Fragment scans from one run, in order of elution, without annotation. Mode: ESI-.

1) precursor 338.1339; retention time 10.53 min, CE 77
M/Z intensity
96.8821 0.360
212.1418 1.000
256.0874 0.331
256.1301 0.770
278.1113 0.378

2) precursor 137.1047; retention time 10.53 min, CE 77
M/Z intensity
94.9803 0.189
99.9257 0.139
137.1050 1.000

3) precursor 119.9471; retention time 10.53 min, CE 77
M/Z intensity
61.9885 1.000
86.0545 0.097
95.1075 0.087
99.1151 0.079
103.1246 0.085

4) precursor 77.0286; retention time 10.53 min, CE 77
M/Z intensity
56.2450 0.220
59.1588 0.181
68.0036 0.191
74.5430 0.176
77.0287 1.000

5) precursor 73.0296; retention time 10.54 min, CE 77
M/Z intensity
65.0227 0.065
73.0296 1.000

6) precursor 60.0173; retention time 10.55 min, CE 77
M/Z intensity
60.0173 1.000

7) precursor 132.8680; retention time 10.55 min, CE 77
M/Z intensity
45.0930 0.041
45.5667 0.034
83.0325 0.038
99.1674 0.039
132.8682 1.000

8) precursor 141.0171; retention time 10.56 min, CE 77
M/Z intensity
59.0140 1.000

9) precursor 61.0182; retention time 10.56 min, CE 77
M/Z intensity
61.0182 1.000

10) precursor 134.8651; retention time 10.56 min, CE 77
M/Z intensity
87.1222 0.042
99.9258 0.118
134.8656 1.000

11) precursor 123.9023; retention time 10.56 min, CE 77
M/Z intensity
43.3343 0.058
57.9209 0.070
79.9417 0.059
123.9023 1.000

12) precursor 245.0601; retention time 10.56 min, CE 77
M/Z intensity
61.9887 0.533
125.1506 0.171
129.1039 0.200
160.0827 1.000

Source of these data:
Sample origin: Escherichia coli
Acquired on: Thermo Orbitrap Exploris 240
This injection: time: 4 h; material: bacterial cell pellet; strain: clinical isolate; dose: 4x MIC
Title: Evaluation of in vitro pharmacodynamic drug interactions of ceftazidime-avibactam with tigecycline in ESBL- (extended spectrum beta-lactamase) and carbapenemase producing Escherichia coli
